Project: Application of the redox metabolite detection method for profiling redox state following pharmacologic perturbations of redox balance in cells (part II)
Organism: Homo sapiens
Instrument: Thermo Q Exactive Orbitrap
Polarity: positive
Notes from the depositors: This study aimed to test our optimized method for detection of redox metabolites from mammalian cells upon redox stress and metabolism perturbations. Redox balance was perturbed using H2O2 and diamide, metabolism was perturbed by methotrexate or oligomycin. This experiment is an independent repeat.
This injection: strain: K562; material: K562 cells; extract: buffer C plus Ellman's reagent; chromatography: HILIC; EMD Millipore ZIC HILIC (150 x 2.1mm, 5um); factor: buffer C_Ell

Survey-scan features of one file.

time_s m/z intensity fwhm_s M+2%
1183 380.783 8.4e4 17 -
1183 456.695 8.1e4 15 -
1183 762.635 7.6e4 30 -
1183 518.696 7.6e4 13 -
1183 236.838 7.6e4 22 -
1183 690.565 7.5e4 20 -
1183 534.677 7.4e4 22 -
1183 440.786 7.1e4 17 -
1183 336.810 7.1e4 41 -
1183 765.587 7.0e4 15 -
1183 198.898 6.9e4 30 -
1183 596.676 6.6e4 13 -
1183 332.788 6.1e4 41 -
1183 838.545 6.0e4 30 -
1183 98.926 5.5e4 15 -
1183 665.632 5.4e4 20 -
1185 234.839 8.3e5 20 -
1185 138.919 5.1e5 22 -
1185 452.699 4.8e5 20 -
1185 676.654 3.9e5 20 69
1185 338.831 3.4e5 20 -
1185 614.655 3.4e5 20 62
1185 176.883 2.9e5 17 -
1185 478.741 2.9e5 17 -
1185 552.656 2.8e5 22 -
1185 454.697 2.5e5 20 -
1185 776.610 2.5e5 17 56
1185 714.610 2.2e5 20 -
1185 198.923 1.7e5 37 -
1185 554.653 1.6e5 22 -
1185 716.609 1.6e5 22 -
1185 814.567 1.5e5 22 -
1185 172.919 1.2e5 33 -
1185 340.829 1.1e5 20 -
1185 754.565 1.1e5 22 -
1185 654.609 1.1e5 22 -
1185 852.523 1.1e5 20 -
1185 254.864 9.9e4 41 -
1185 854.520 9.6e4 17 -
1185 250.843 9.6e4 44 -
1185 94.933 8.0e4 9 -
1185 680.654 8.0e4 22 -
1185 738.654 6.9e4 20 -
1185 692.563 6.9e4 11 -
1185 618.652 6.9e4 17 -
1185 526.690 5.9e4 26 -
1185 688.645 5.5e4 20 -
1185 480.740 5.4e4 15 -
1185 856.519 5.3e4 20 -
1185 642.696 5.1e4 20 -
1187 332.161 5.6e5 37 -
1187 277.094 1.5e5 44 -
1187 374.749 1.4e5 20 -
1187 816.565 1.3e5 22 50
1187 194.877 1.2e5 35 -
1187 736.593 1.2e5 30 -
1187 176.886 1.1e5 13 -
1187 646.655 9.3e4 20 -
1187 876.568 8.9e4 17 -
1187 140.917 8.4e4 20 -
1187 212.851 8.0e4 46 -
1187 176.863 7.7e4 20 -
1187 645.654 7.5e4 17 -
1187 250.807 7.3e4 20 -
1187 245.978 7.1e4 33 -
1187 176.937 7.1e4 17 -
1187 280.827 6.8e4 17 -
1187 878.567 6.7e4 20 -
1187 696.631 6.5e4 17 -
1187 377.791 6.3e4 15 -
1187 792.520 6.3e4 20 -
1187 94.926 6.3e4 13 -
1187 790.522 5.9e4 22 -
1187 533.678 5.9e4 20 -
1187 371.757 5.8e4 11 -
1187 706.624 5.4e4 11 -
1187 234.865 5.2e4 17 -
1187 545.667 5.1e4 15 -
1187 936.503 5.0e4 13 -
1187 180.877 5.0e4 17 -
1189 251.054 1.7e5 35 -
1189 232.040 1.4e5 44 -
1189 916.522 7.5e4 17 -
1189 914.525 7.0e4 24 -
1189 553.655 6.5e4 15 -
1189 757.600 5.1e4 17 -
1189 695.631 5.1e4 13 -
1191 715.610 6.7e4 17 -
1193 603.633 5.5e4 9 -
1196 638.667 5.0e4 11 -
1198 222.108 7.8e4 28 -
1200 900.547 5.3e4 13 -
1207 146.159 5.4e4 28 -
1209 520.708 7.8e4 15 -
1209 482.751 7.4e4 18 -
1209 422.749 5.7e4 15 -
1209 460.744 5.5e4 18 -
1211 282.839 4.5e5 22 -
1211 338.805 2.6e5 22 -
1211 382.795 1.2e5 20 -
